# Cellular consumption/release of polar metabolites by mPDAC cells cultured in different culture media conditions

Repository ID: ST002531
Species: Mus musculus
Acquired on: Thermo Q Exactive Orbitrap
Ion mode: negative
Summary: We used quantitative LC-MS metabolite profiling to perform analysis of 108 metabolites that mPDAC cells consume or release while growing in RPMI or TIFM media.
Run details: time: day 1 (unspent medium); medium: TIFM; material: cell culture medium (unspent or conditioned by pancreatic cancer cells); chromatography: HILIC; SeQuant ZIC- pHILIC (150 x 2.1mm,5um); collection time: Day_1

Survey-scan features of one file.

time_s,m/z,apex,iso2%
10,94.994,2.7e4,-
12,76.971,1.1e5,-
12,553.681,2.1e4,-
14,105.990,4.1e4,-
19,423.948,2.6e4,-
19,480.869,2.1e4,-
21,76.971,1.1e5,-
25,76.971,1.1e5,-
25,115.004,3.7e4,-
32,115.005,4.5e4,-
34,137.988,2.1e4,-
35,159.478,3.2e4,-
36,162.962,3.0e4,-
36,423.937,2.5e4,-
38,141.925,3.8e4,-
38,159.479,3.2e4,-
46,76.971,1.2e5,-
46,637.888,2.1e4,-
51,423.932,3.9e4,-
51,136.045,2.8e4,-
51,637.897,2.3e4,-
51,379.912,2.0e4,-
53,159.476,2.8e4,-
54,76.971,1.2e5,-
57,485.138,2.3e4,-
61,94.978,4.2e4,-
64,637.882,2.7e4,-
64,499.153,2.0e4,-
68,141.925,4.1e4,-
68,159.470,3.1e4,-
68,334.954,2.1e4,-
70,423.924,2.8e4,-
71,167.059,2.8e4,-
72,423.942,2.5e4,-
74,96.978,1.6e5,-
74,335.905,2.3e4,-
76,94.985,3.5e4,-
76,277.966,2.9e4,-
81,310.905,2.0e4,-
82,105.937,3.8e4,-
82,637.892,2.4e4,-
83,414.879,1.9e4,-
86,94.978,3.9e4,-
87,115.004,2.8e4,-
88,637.872,2.5e4,-
89,865.178,2.0e4,-
91,107.935,2.0e4,-
91,662.406,1.9e4,-
94,159.467,3.0e4,-
96,254.884,6.1e4,-
96,141.925,4.1e4,-
97,94.978,3.6e4,-
97,637.865,2.6e4,-
98,411.093,4.4e4,-
98,104.005,1.9e4,-
100,182.962,3.2e4,-
100,78.919,2.5e4,-
104,96.978,1.6e5,-
104,208.936,5.4e4,-
104,80.917,2.6e4,-
105,123.990,4.3e4,-
105,93.010,2.2e4,-
106,76.971,1.4e5,-
106,132.869,3.7e4,-
106,184.063,3.0e4,-
108,795.624,3.3e4,-
108,749.617,3.0e4,-
108,86.406,2.6e4,-
109,124.008,1.4e5,-
109,796.627,1.3e5,-
109,826.664,1.3e5,-
109,904.697,1.1e5,-
109,915.610,7.5e4,-
109,871.696,6.4e4,-
109,152.003,5.1e4,-
109,91.023,3.6e4,-
110,856.676,2.4e5,-
110,881.680,1.9e5,-
110,887.724,1.5e5,-
110,902.681,9.0e4,-
110,780.667,7.7e4,-
110,451.258,7.3e4,-
110,221.157,5.3e4,-
110,86.407,5.0e4,-
111,159.466,1.8e5,-
111,875.670,1.7e5,-
111,874.659,1.1e5,-
111,873.709,8.3e4,-
111,784.642,7.9e4,-
112,321.213,2.2e5,-
112,787.662,2.0e5,-
112,785.647,1.9e5,-
112,395.248,1.7e5,-
112,775.627,1.7e5,-
112,423.911,1.1e5,-
112,811.707,1.1e5,-
113,865.167,1.7e5,-
113,255.269,9.9e4,-
113,436.949,9.8e4,-
113,211.099,9.6e4,-
113,85.227,8.8e4,-
113,138.064,8.6e4,-
115,371.284,2.6e5,-
115,715.617,2.4e5,-
115,239.062,2.1e5,-
115,349.279,1.8e5,-
115,752.645,1.7e5,-
115,283.287,1.7e5,-
115,256.744,1.2e5,-
115,77.015,1.2e5,-
115,586.768,1.1e5,-
115,809.692,9.3e4,-
115,360.119,9.1e4,-
115,116.005,8.6e4,-
115,167.069,7.8e4,-
115,115.975,7.2e4,-
115,80.141,5.5e4,-
116,741.614,2.6e5,-
116,297.246,2.2e5,-
116,70.818,1.8e5,-
116,751.634,1.7e5,-
116,878.688,1.6e5,-
116,353.218,1.6e5,-
116,138.074,1.5e5,-
116,167.080,1.5e5,-
116,327.236,1.4e5,-
116,221.007,1.2e5,-
116,523.368,1.2e5,-
116,367.235,1.1e5,-
116,165.602,1.1e5,-
116,271.329,1.1e5,-
116,85.229,1.1e5,-
116,168.752,1.1e5,-
116,158.588,1.0e5,-
116,484.930,1.0e5,-
116,167.016,9.5e4,-
116,98.847,9.0e4,-
116,108.137,8.7e4,-
116,97.521,8.7e4,-
116,77.288,8.7e4,-
116,102.876,8.5e4,-
116,138.023,8.1e4,-
116,74.259,7.9e4,-
116,90.447,7.9e4,-
116,166.955,7.9e4,-
116,152.012,7.8e4,-
116,150.204,6.9e4,-
117,303.235,2.5e5,-
117,321.177,2.2e5,-
117,336.330,2.0e5,-
117,684.554,2.0e5,-
117,797.638,2.0e5,-
117,159.409,1.6e5,-
117,421.230,1.4e5,-
117,216.295,1.4e5,-
117,384.524,1.3e5,-
117,152.924,1.2e5,-
117,375.269,1.2e5,-
117,184.704,1.2e5,-
117,264.923,1.2e5,-
117,85.251,1.2e5,-
117,192.245,1.1e5,-
117,368.250,1.1e5,-
117,506.357,1.1e5,-
117,312.356,1.1e5,-
117,138.070,1.0e5,-
117,211.733,1.0e5,-
117,74.844,1.0e5,-
117,188.418,1.0e5,-
117,373.299,9.8e4,-
117,261.101,9.8e4,-
117,173.091,9.3e4,-
117,162.539,8.6e4,-
117,128.691,8.5e4,-
117,90.031,8.1e4,-
117,99.419,7.6e4,-
117,85.201,7.6e4,-
117,227.527,7.6e4,-
117,74.531,7.5e4,-
117,103.899,7.4e4,-
117,93.007,7.2e4,-
117,93.443,6.7e4,-
118,523.377,1.9e5,-
118,210.349,1.4e5,-
118,92.471,1.4e5,-
118,669.483,1.4e5,-
118,144.137,1.3e5,-
118,782.682,1.3e5,-
118,197.529,1.3e5,-
118,797.737,1.2e5,-
118,136.087,1.1e5,-
118,130.846,1.1e5,-
118,86.409,1.0e5,-
118,294.277,9.9e4,-
118,104.413,9.9e4,-
118,109.795,9.6e4,-
118,237.873,9.6e4,-
118,107.594,9.4e4,-
118,403.311,9.1e4,-
118,88.770,9.0e4,-
